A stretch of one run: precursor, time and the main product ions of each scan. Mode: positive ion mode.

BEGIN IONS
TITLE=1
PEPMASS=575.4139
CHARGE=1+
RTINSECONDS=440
95.991 1
104.107 10
184.074 13
221.121 1
253.801 1
386.422 1
575.414 100
END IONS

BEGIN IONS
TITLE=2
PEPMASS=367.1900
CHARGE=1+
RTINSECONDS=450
116.972 38
116.984 8
131.000 15
143.000 10
145.016 14
157.017 9
158.995 38
167.036 9
170.995 10
173.011 58
174.990 65
177.006 49
181.053 13
183.067 9
187.027 26
189.006 77
191.021 9
203.021 13
285.136 7
303.145 100
321.158 67
339.169 29
END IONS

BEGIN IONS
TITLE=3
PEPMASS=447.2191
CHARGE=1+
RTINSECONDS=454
98.984 15
134.982 7
147.953 3
155.010 28
168.957 15
172.952 4
183.042 33
186.968 100
204.979 34
242.995 5
313.271 5
433.203 17
END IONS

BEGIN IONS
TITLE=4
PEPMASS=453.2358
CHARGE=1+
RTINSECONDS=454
62.982 53
109.958 4
124.938 28
155.957 6
156.964 29
196.995 5
285.951 4
317.182 5
368.376 4
383.666 5
421.209 84
422.213 7
453.236 100
END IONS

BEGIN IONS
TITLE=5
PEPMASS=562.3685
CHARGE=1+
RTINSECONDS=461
55.935 15
72.937 12
90.948 34
113.977 13
129.972 14
131.987 11
133.967 8
151.977 32
155.988 8
165.972 10
170.003 7
238.065 26
243.068 7
251.073 29
252.081 28
256.074 9
269.085 11
270.092 13
279.769 7
306.127 25
308.143 100
309.145 9
END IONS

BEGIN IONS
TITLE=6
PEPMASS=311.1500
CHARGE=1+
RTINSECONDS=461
131.000 28
140.985 4
143.000 16
145.016 5
155.000 4
157.016 16
167.036 7
170.995 19
171.032 5
174.990 46
181.053 7
185.011 45
185.048 5
189.006 100
195.068 4
199.026 29
203.022 43
209.083 5
213.042 5
217.036 5
293.227 12
309.137 5
END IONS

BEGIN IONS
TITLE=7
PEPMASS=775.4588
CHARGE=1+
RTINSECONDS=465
76.108 2
98.930 2
111.894 2
168.958 23
172.953 3
186.968 100
204.979 30
212.984 5
224.984 19
242.994 19
345.975 3
367.192 3
433.202 16
447.219 68
451.215 11
465.229 12
634.863 4
678.998 3
END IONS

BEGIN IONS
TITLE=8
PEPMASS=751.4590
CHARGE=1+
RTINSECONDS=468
115.141 4
117.855 4
168.958 32
186.968 100
204.979 36
212.985 5
224.984 23
234.289 4
234.845 4
242.995 9
370.207 4
433.202 8
447.218 69
448.226 5
463.848 4
465.227 5
END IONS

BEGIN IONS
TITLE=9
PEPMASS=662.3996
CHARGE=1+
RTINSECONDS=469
55.935 15
59.050 6
63.917 5
71.977 6
112.139 6
165.972 15
179.987 11
183.981 10
239.039 8
301.089 7
358.160 27
359.167 100
360.175 8
536.561 7
END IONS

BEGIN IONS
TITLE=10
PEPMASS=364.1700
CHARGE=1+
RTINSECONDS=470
132.996 46
142.980 42
144.996 34
156.996 36
159.011 49
168.996 29
171.012 49
176.986 61
183.010 37
185.028 39
187.006 53
191.001 92
193.032 27
201.022 30
203.001 31
205.017 40
211.007 33
213.022 39
225.022 55
227.038 40
231.033 100
265.054 28
END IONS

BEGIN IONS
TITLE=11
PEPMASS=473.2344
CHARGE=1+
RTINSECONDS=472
90.977 5
150.947 3
154.942 3
168.957 25
172.953 10
186.968 100
204.979 34
224.984 3
242.996 3
306.955 2
378.818 3
441.210 3
459.217 12
473.232 32
END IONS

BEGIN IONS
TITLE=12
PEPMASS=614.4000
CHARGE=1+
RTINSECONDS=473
55.935 4
71.930 3
90.948 3
129.971 3
131.987 3
151.977 3
155.987 3
165.972 9
229.067 3
251.071 2
256.075 3
263.073 3
264.080 3
275.073 9
277.089 12
278.097 11
289.088 3
295.098 8
330.130 3
332.144 10
334.159 100
335.164 12
END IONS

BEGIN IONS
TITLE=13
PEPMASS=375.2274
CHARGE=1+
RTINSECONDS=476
75.078 6
90.948 7
275.072 7
320.270 7
333.151 16
334.163 77
335.166 100
375.225 58
END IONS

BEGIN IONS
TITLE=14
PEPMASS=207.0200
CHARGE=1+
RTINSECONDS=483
113.964 2
115.964 100
116.972 6
133.975 39
148.087 2
156.991 4
165.114 3
165.991 7
184.002 11
END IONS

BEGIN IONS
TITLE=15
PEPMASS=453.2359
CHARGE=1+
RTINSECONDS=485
53.952 3
57.000 3
62.982 39
75.969 4
124.938 24
152.907 4
156.964 31
275.180 4
304.805 4
381.957 4
384.132 4
402.751 4
421.210 71
422.212 4
453.236 100
END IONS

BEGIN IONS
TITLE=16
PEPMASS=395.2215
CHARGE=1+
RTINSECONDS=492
116.972 54
116.985 22
131.000 28
145.016 29
158.995 40
170.995 22
173.011 87
174.990 75
177.006 53
181.052 23
185.011 12
187.026 24
189.006 89
195.068 11
199.027 12
203.022 28
209.084 20
313.168 39
331.178 100
349.191 47
367.200 12
395.226 24
END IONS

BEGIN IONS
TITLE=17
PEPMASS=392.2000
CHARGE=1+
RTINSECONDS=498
132.996 19
156.996 18
159.012 20
171.011 11
172.991 27
176.986 85
179.016 10
183.011 8
185.027 18
187.006 34
191.001 100
192.005 9
201.022 34
203.001 11
205.017 34
207.049 9
227.039 9
241.054 36
253.053 9
255.070 11
279.068 8
392.199 11
END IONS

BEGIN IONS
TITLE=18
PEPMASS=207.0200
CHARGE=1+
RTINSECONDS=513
115.964 100
116.972 5
133.975 36
156.991 3
165.114 3
165.991 6
184.002 11
END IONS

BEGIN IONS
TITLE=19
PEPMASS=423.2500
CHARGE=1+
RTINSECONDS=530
116.972 41
116.985 28
131.000 13
145.016 13
158.996 53
169.026 15
170.996 15
173.011 55
174.990 100
177.006 54
181.052 15
185.011 32
187.026 35
189.006 99
191.022 36
195.068 31
199.027 13
203.022 31
341.199 40
359.210 93
377.221 64
395.230 14
END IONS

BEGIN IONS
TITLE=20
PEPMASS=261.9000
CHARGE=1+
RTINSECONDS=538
58.066 75
59.050 78
85.028 56
233.901 100
END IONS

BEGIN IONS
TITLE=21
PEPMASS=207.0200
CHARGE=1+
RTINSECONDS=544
113.964 2
115.964 100
116.972 5
133.975 37
148.087 2
156.991 4
165.114 4
165.991 7
184.002 12
END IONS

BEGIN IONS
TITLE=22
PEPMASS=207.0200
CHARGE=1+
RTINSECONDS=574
115.964 100
116.972 6
133.975 38
156.991 5
165.114 5
165.991 7
184.002 15
END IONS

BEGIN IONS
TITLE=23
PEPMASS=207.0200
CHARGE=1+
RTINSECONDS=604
115.964 100
133.975 40
165.114 14
165.991 6
166.098 2
184.002 13
END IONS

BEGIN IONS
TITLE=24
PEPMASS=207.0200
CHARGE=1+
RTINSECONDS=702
115.964 100
116.972 7
124.087 4
133.975 38
148.087 7
156.991 3
165.078 2
165.114 11
165.992 4
166.098 8
184.001 14
END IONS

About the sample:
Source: Mus musculus
Acquired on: Q Exactive
Sample: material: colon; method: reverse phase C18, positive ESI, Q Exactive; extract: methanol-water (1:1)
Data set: ABX 3D Mouse Plates 1-16
Accession: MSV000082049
